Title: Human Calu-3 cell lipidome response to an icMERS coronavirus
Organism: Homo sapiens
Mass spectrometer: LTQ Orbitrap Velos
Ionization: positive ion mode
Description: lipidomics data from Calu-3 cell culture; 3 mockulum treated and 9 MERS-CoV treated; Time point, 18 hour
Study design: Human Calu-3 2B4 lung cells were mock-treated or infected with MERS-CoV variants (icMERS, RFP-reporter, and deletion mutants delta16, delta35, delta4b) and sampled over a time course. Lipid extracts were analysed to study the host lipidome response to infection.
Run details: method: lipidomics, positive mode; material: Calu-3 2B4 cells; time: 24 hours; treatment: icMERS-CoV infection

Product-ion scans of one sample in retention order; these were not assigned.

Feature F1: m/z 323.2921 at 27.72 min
(95.0848, 0.349)
(97.1004, 0.234)
(109.1006, 0.672)
(111.0798, 0.135)
(111.1162, 0.208)
(113.0591, 1.000)
(123.0800, 0.337)
(123.1163, 0.700)
(127.0747, 0.310)
(137.0956, 0.340)
(137.1320, 0.637)
(141.0905, 0.231)
(151.1112, 0.274)
(151.1475, 0.523)
(155.1061, 0.410)
(165.1264, 0.217)
(165.1631, 0.306)
(169.1216, 0.197)
(179.1425, 0.227)
(179.1788, 0.203)
(183.1371, 0.204)
(193.1581, 0.136)
(193.1940, 0.176)
(197.1527, 0.200)
(221.1889, 0.128)
(277.2878, 0.402)
(305.2821, 0.366)
(323.2907, 0.741)

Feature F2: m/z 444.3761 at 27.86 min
(91.0491, 0.103)
(103.1270, 0.128)
(109.1004, 0.552)
(128.9529, 0.189)
(132.0291, 0.459)
(132.9639, 0.123)
(141.0825, 0.119)
(158.7993, 0.133)
(160.0598, 0.399)
(164.9210, 0.151)
(296.3307, 0.377)
(300.3250, 1.000)
(310.0115, 0.152)
(311.2933, 0.423)
(326.2850, 0.160)
(335.9379, 0.132)
(388.2105, 0.180)
(426.4272, 0.847)
(436.3893, 0.137)

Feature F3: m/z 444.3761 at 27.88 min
(160.1067, 0.161)
(257.2878, 0.048)
(260.2999, 0.057)
(285.3077, 0.059)
(286.2924, 0.047)
(296.3616, 0.066)
(310.3772, 0.044)
(311.3587, 0.152)
(317.2535, 0.038)
(325.2830, 0.145)
(337.2253, 0.038)
(340.3387, 0.076)
(363.0245, 0.057)
(370.2631, 0.216)
(372.8345, 0.039)
(383.4351, 0.059)
(384.4285, 0.092)
(386.3138, 0.200)
(387.1844, 0.064)
(388.3366, 0.190)
(398.4437, 0.376)
(400.0872, 0.073)
(402.3658, 0.095)
(407.8282, 0.045)
(416.2581, 0.041)
(426.4851, 1.000)
(427.3615, 0.535)
(435.6996, 0.118)

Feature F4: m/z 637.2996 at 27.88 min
(393.0844, 0.062)
(525.1771, 0.193)
(581.2399, 1.000)
(637.3008, 0.647)

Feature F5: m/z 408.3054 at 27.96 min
(123.0333, 0.042)
(220.1450, 0.354)
(221.1786, 0.853)
(222.2406, 0.306)
(248.2073, 0.050)
(249.1989, 0.501)
(250.1193, 1.000)
(266.1411, 0.698)
(278.3050, 0.072)
(294.1259, 0.265)
(295.2190, 0.047)
(310.2355, 0.091)
(312.3246, 0.168)
(326.3974, 0.056)
(334.3719, 0.215)
(342.1341, 0.071)
(346.3031, 0.053)
(347.3728, 0.061)
(348.3298, 0.205)
(349.2263, 0.072)
(351.2566, 0.055)
(362.2911, 0.883)
(363.3590, 0.091)
(373.3301, 0.053)
(374.2758, 0.100)
(389.4643, 0.056)
(390.3819, 0.666)
(391.3745, 0.498)

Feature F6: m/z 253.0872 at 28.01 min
(59.0594, 0.331)
(83.0495, 0.031)
(109.0474, 0.051)
(123.0753, 0.044)
(128.8521, 0.033)
(133.0450, 0.030)
(137.1232, 0.032)
(138.0936, 0.073)
(139.1372, 0.030)
(141.1001, 0.039)
(151.0775, 0.099)
(153.0739, 0.032)
(155.0322, 0.029)
(169.0804, 0.085)
(175.0971, 0.041)
(177.0241, 0.047)
(178.1270, 0.032)
(179.1549, 0.064)
(181.1588, 0.028)
(192.9883, 0.357)
(195.0825, 0.538)
(196.1092, 0.143)
(197.0782, 0.070)
(207.1343, 0.108)
(210.9508, 0.536)
(217.1306, 0.170)
(235.1855, 1.000)
(236.2758, 0.191)

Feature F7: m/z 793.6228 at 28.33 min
(184.0187, 0.189)
(221.1250, 0.102)
(362.3424, 0.194)
(408.3818, 0.637)
(450.3544, 0.133)
(523.1445, 0.130)
(535.0394, 0.105)
(607.1885, 0.209)
(608.6559, 0.426)
(611.5713, 0.244)
(664.8842, 0.178)
(670.6450, 0.190)
(692.3180, 0.209)
(695.5620, 0.146)
(707.7493, 0.345)
(708.7379, 0.457)
(733.4371, 0.277)
(734.5555, 0.295)
(735.5145, 0.811)
(736.1808, 0.161)
(749.3457, 0.203)
(751.7969, 0.129)
(757.9296, 0.156)
(758.7249, 0.166)
(763.7522, 0.121)
(771.1841, 0.109)
(775.5528, 1.000)
(776.6024, 0.469)

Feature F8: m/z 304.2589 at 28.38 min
(96.8600, 0.033)
(98.1097, 0.071)
(109.0312, 0.051)
(112.9892, 0.060)
(121.1348, 0.050)
(137.0117, 0.056)
(150.0309, 0.040)
(161.1141, 0.037)
(163.1208, 0.054)
(176.1453, 0.036)
(178.0901, 0.045)
(180.1277, 0.038)
(189.0812, 0.071)
(191.2199, 0.031)
(201.1639, 0.074)
(203.1288, 0.051)
(211.2080, 0.031)
(219.1466, 0.123)
(220.0812, 0.039)
(234.1358, 0.137)
(244.1020, 0.037)
(246.8927, 0.083)
(258.1974, 0.094)
(260.3050, 0.117)
(262.0074, 0.042)
(269.0256, 0.460)
(286.3378, 0.799)
(287.2273, 1.000)

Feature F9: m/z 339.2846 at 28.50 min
(81.0000, 0.078)
(95.1015, 0.114)
(109.0687, 0.064)
(122.9916, 0.072)
(137.0876, 0.086)
(167.1133, 0.037)
(177.1840, 0.084)
(221.2324, 0.050)
(240.1697, 0.042)
(247.2273, 0.054)
(261.2918, 0.044)
(263.1458, 0.056)
(265.2207, 0.068)
(279.2162, 0.112)
(281.2302, 0.099)
(283.2149, 0.119)
(297.1165, 0.082)
(303.2815, 0.304)
(309.3475, 0.053)
(320.0479, 0.054)
(321.2710, 1.000)
(322.2265, 0.075)

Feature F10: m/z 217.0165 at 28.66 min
(107.1276, 0.048)
(111.0117, 0.069)
(114.1014, 0.034)
(115.1535, 0.090)
(120.0775, 0.029)
(123.0423, 0.032)
(129.1208, 0.037)
(133.1209, 0.040)
(147.0515, 0.047)
(155.0524, 0.545)
(157.0515, 1.000)
(158.0814, 0.032)
(159.1248, 0.023)
(161.1017, 0.095)
(172.1936, 0.029)
(173.0803, 0.684)
(174.1524, 0.025)
(175.1263, 0.159)
(176.0332, 0.095)
(189.1305, 0.169)
(193.9991, 0.039)
(199.1373, 0.707)

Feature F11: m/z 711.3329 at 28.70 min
(299.3145, 0.023)
(369.1477, 0.165)
(395.2123, 0.043)
(428.0727, 0.028)
(447.2757, 0.030)
(487.2106, 0.020)
(565.6266, 0.021)
(576.5464, 0.021)
(591.3156, 0.025)
(596.9200, 0.026)
(613.7283, 0.028)
(625.8906, 0.048)
(626.9487, 0.062)
(629.3769, 0.023)
(635.5573, 0.036)
(639.4377, 0.034)
(651.5737, 0.040)
(653.2689, 1.000)
(655.4196, 0.070)
(669.2286, 0.024)
(675.5360, 0.029)
(693.4835, 0.250)
(699.7531, 0.031)
(709.7169, 0.036)

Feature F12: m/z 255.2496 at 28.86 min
(109.0348, 0.026)
(111.0884, 0.022)
(114.1327, 0.024)
(123.0685, 0.030)
(128.0915, 0.023)
(136.1554, 0.020)
(137.0791, 0.023)
(138.1329, 0.021)
(142.0492, 0.023)
(143.1219, 0.021)
(149.0932, 0.027)
(150.1293, 0.047)
(156.1893, 0.024)
(171.2061, 0.039)
(184.2204, 0.020)
(185.1144, 0.020)
(195.1333, 0.059)
(199.1689, 0.026)
(219.2036, 0.186)
(220.2206, 0.559)
(237.1838, 0.405)
(238.2221, 1.000)
(239.0902, 0.024)

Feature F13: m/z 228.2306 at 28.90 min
(88.0918, 0.186)
(95.0906, 0.028)
(97.1073, 0.036)
(100.1047, 0.027)
(102.0905, 0.154)
(111.1373, 0.029)
(116.1287, 0.065)
(128.1019, 0.256)
(129.1402, 0.036)
(136.0957, 0.032)
(144.0467, 0.023)
(147.0983, 0.037)
(150.1129, 0.028)
(154.0902, 0.024)
(158.2084, 0.035)
(168.0614, 0.066)
(170.1969, 0.068)
(175.1430, 0.235)
(182.2085, 0.040)
(186.1385, 0.064)
(191.1776, 0.024)
(192.1664, 0.086)
(193.0966, 0.565)
(198.0512, 0.025)
(200.1050, 0.035)
(201.0702, 0.030)
(210.1259, 0.347)
(211.1365, 1.000)

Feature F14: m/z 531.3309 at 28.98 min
(195.0965, 0.051)
(214.8718, 0.064)
(216.9981, 0.289)
(249.9474, 0.064)
(337.2170, 0.083)
(361.3078, 0.326)
(389.3535, 0.055)
(391.3617, 0.066)
(446.1608, 0.227)
(447.1298, 0.075)
(449.2444, 0.073)
(457.2587, 0.151)
(459.4463, 0.118)
(469.4119, 0.064)
(471.1667, 0.418)
(472.1707, 0.091)
(473.4662, 0.203)
(475.3112, 0.173)
(477.5565, 0.056)
(485.3966, 0.073)
(486.4901, 0.068)
(487.2587, 0.058)
(495.3443, 0.172)
(496.2646, 0.051)
(501.0344, 0.114)
(513.4595, 1.000)
(514.2777, 0.248)
(522.6272, 0.118)

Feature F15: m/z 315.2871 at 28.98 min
(117.0694, 1.000)
(128.9536, 0.257)
(155.9263, 0.205)
(256.9510, 0.170)
(273.9755, 0.684)
(274.9671, 0.248)
(297.3322, 0.235)
(304.6846, 0.178)

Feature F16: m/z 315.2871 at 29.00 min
(75.0134, 0.042)
(97.1183, 0.056)
(113.1405, 0.038)
(117.0584, 0.250)
(125.0409, 0.037)
(135.0498, 0.034)
(139.0727, 0.042)
(155.1959, 0.036)
(180.0946, 0.033)
(181.1443, 0.033)
(187.1450, 0.045)
(203.0405, 0.046)
(213.1785, 0.039)
(227.2872, 0.030)
(231.2234, 0.082)
(243.2617, 0.105)
(245.2349, 0.038)
(255.2059, 0.099)
(257.1407, 0.056)
(259.1946, 0.142)
(269.2320, 0.061)
(270.9604, 0.035)
(273.1350, 0.056)
(274.0287, 0.062)
(287.2996, 0.057)
(297.2271, 1.000)
(298.2239, 0.130)
(299.2596, 0.039)

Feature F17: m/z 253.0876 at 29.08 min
(59.0404, 0.230)
(110.9754, 0.074)
(113.0404, 0.060)
(123.0489, 0.081)
(127.0707, 0.039)
(129.0439, 0.033)
(137.0422, 0.087)
(138.1766, 0.083)
(139.1610, 0.040)
(147.1365, 0.024)
(151.1642, 0.108)
(156.9654, 0.029)
(165.1038, 0.078)
(169.0208, 0.063)
(175.0210, 0.040)
(177.0533, 0.040)
(179.1885, 0.025)
(183.1426, 0.047)
(192.9614, 0.292)
(194.1944, 0.029)
(195.0554, 0.581)
(196.1232, 0.222)
(197.2250, 0.027)
(207.1467, 0.099)
(210.9589, 0.570)
(225.2409, 0.043)
(235.1154, 1.000)
(236.1300, 0.235)

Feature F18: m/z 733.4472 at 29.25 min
(123.0448, 0.057)
(128.9531, 0.226)
(184.0726, 1.000)
(185.0765, 0.114)
(286.7161, 0.064)
(375.8560, 0.059)
(596.0546, 0.060)
(651.4773, 0.150)
(665.6519, 0.055)
(705.2545, 0.068)

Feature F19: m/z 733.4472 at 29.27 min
(184.0736, 0.407)
(185.0849, 0.131)
(270.2548, 0.169)
(450.3588, 0.161)
(561.6248, 0.124)
(585.5082, 0.123)
(601.6811, 0.126)
(602.7924, 0.116)
(633.6191, 0.134)
(634.7784, 0.201)
(635.6776, 0.108)
(640.0281, 0.149)
(647.9705, 0.199)
(649.1358, 0.563)
(650.9850, 0.124)
(651.5980, 0.629)
(652.5169, 0.136)
(660.2040, 0.253)
(671.8667, 0.113)
(673.4351, 0.329)
(675.4546, 0.250)
(688.6617, 0.114)
(690.3314, 0.137)
(698.5761, 0.126)
(704.3039, 0.154)
(705.2120, 0.149)
(715.6448, 1.000)
(716.5726, 0.361)

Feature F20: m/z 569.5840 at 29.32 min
(97.0714, 0.023)
(108.0634, 0.022)
(108.9134, 0.021)
(111.0894, 0.022)
(128.9529, 0.049)
(164.9202, 0.058)
(170.9229, 0.027)
(284.2936, 0.602)
(285.2969, 1.000)
(286.3000, 0.500)
(340.6992, 0.024)
(358.3332, 0.026)
(366.6898, 0.020)
(400.7367, 0.026)
(481.3013, 0.021)
(512.3977, 0.028)
(543.5189, 0.022)

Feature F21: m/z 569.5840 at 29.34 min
(284.3238, 0.528)
(285.3097, 1.000)
(286.2955, 0.550)

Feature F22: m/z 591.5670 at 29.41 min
(306.3099, 0.508)
(307.2310, 1.000)
(308.2609, 0.554)
(309.2096, 0.027)
(311.1043, 0.024)
(389.3059, 0.023)
(475.4534, 0.025)
(477.1399, 0.025)
(503.3682, 0.028)
(506.9736, 0.058)
(509.1269, 0.084)
(510.2475, 0.031)
(530.4090, 0.026)
(531.4590, 0.091)
(532.6432, 0.025)
(533.4296, 0.047)
(534.2968, 0.036)
(545.5142, 0.021)
(547.3975, 0.083)
(548.4685, 0.026)
(555.2434, 0.035)
(561.2648, 0.023)
(569.0311, 0.022)
(573.4345, 0.370)
(574.5115, 0.229)
(582.9532, 0.025)

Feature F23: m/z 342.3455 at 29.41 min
(282.3142, 1.000)
(298.3108, 0.051)
(300.3247, 0.075)
(312.3264, 0.023)
(324.3246, 0.901)
(325.9861, 0.039)

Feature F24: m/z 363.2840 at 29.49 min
(95.0663, 0.057)
(137.1172, 0.042)
(149.0630, 0.098)
(151.1051, 0.042)
(153.1217, 0.053)
(167.1835, 0.041)
(191.0634, 0.046)
(207.1484, 0.080)
(222.2213, 0.108)
(223.1535, 0.192)
(237.1493, 0.048)
(247.1161, 0.347)
(251.1488, 0.088)
(261.2934, 0.059)
(275.2079, 0.093)
(279.1762, 0.048)
(281.2802, 0.071)
(289.2745, 0.041)
(293.3414, 0.065)
(303.2673, 0.093)
(304.0558, 0.039)
(305.2192, 0.172)
(306.3716, 0.113)
(307.2133, 0.478)
(321.2003, 0.072)
(327.2876, 0.127)
(345.3158, 1.000)
(346.1727, 0.078)

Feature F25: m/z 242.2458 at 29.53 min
(88.0463, 0.130)
(97.0376, 0.074)
(100.0796, 0.057)
(102.0809, 0.103)
(116.1534, 0.056)
(121.0520, 0.042)
(124.0849, 0.061)
(137.0919, 0.073)
(142.1660, 0.052)
(151.0377, 0.041)
(158.1254, 0.040)
(165.1081, 0.059)
(168.1199, 0.061)
(169.0409, 0.133)
(182.0813, 0.185)
(182.8953, 0.106)
(184.1241, 0.072)
(196.0834, 0.049)
(197.2026, 0.049)
(198.2390, 0.087)
(200.0794, 0.257)
(200.9164, 0.048)
(206.2354, 0.191)
(207.0811, 0.340)
(214.0021, 0.082)
(224.0767, 0.758)
(225.1035, 1.000)
(226.1412, 0.039)

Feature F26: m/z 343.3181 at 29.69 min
(104.9914, 0.224)
(106.0855, 0.211)
(128.9533, 0.205)
(131.1714, 0.167)
(137.0142, 0.176)
(154.8388, 0.144)
(186.8989, 0.168)
(201.1268, 1.000)
(235.1243, 0.139)
(240.2669, 0.346)
(296.3307, 0.252)
(302.3224, 0.167)
(326.1771, 0.155)

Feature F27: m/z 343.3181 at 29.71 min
(85.0517, 0.065)
(98.1153, 0.118)
(109.0352, 0.059)
(111.1057, 0.077)
(112.0606, 0.043)
(168.1085, 0.059)
(185.1832, 0.043)
(201.0504, 1.000)
(213.1012, 0.041)
(217.0985, 0.045)
(219.1535, 0.136)
(232.2094, 0.038)
(248.2815, 0.045)
(252.3065, 0.056)
(255.1848, 0.105)
(262.9629, 0.094)
(270.1801, 0.064)
(283.2640, 0.051)
(288.2236, 0.064)
(298.2283, 0.072)
(299.1826, 0.042)
(302.2981, 0.065)
(308.2189, 0.045)
(309.2027, 0.060)
(310.2532, 0.045)
(316.3441, 0.068)
(326.2587, 0.309)
(327.2023, 0.662)

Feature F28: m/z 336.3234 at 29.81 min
(97.0731, 0.134)
(111.1246, 0.082)
(125.1508, 0.139)
(147.0757, 0.089)
(149.1356, 0.085)
(152.1219, 0.077)
(164.1194, 0.089)
(175.0385, 0.150)
(180.2320, 0.143)
(192.1315, 0.097)
(194.2204, 0.152)
(206.1243, 0.186)
(210.1708, 0.100)
(220.1167, 0.170)
(222.2258, 0.084)
(224.1878, 0.090)
(225.2368, 0.075)
(252.1444, 0.141)
(262.2978, 0.089)
(263.2140, 0.078)
(266.2674, 0.117)
(276.2071, 0.145)
(278.2745, 0.077)
(280.2679, 0.405)
(294.2764, 0.086)
(301.3727, 0.212)
(318.2725, 0.987)
(319.2369, 1.000)

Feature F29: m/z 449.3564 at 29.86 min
(122.9933, 0.008)
(125.0428, 0.007)
(185.0721, 0.007)
(247.2444, 0.009)
(291.1290, 0.013)
(295.2613, 0.010)
(305.2215, 0.007)
(347.2654, 0.009)
(361.2578, 0.009)
(364.2971, 0.008)
(365.2550, 0.010)
(373.4520, 0.010)
(375.2704, 0.007)
(377.4247, 0.018)
(388.7446, 0.008)
(389.4176, 0.041)
(391.4134, 0.035)
(393.1988, 0.040)
(403.3338, 0.008)
(404.4636, 0.011)
(408.1536, 0.009)
(413.3769, 0.016)
(414.3168, 0.010)
(419.4206, 0.007)
(421.3759, 0.008)
(431.3372, 0.232)
(432.3231, 0.020)
(449.3622, 1.000)

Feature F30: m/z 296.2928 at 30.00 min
(83.0295, 0.034)
(88.0849, 0.029)
(95.0815, 0.031)
(97.0959, 0.064)
(102.0463, 0.031)
(109.0509, 0.023)
(111.0687, 0.041)
(121.0052, 0.031)
(123.1280, 0.021)
(125.1619, 0.036)
(128.0059, 0.027)
(135.0623, 0.026)
(142.0354, 0.029)
(149.1171, 0.037)
(155.9200, 0.026)
(163.0894, 0.031)
(170.0998, 0.046)
(177.1176, 0.021)
(184.0611, 0.062)
(198.1271, 0.057)
(212.1616, 0.045)
(214.2623, 0.023)
(226.1677, 0.062)
(240.1768, 0.059)
(261.2340, 0.419)
(277.2285, 0.060)
(278.2055, 0.117)
(279.2393, 1.000)
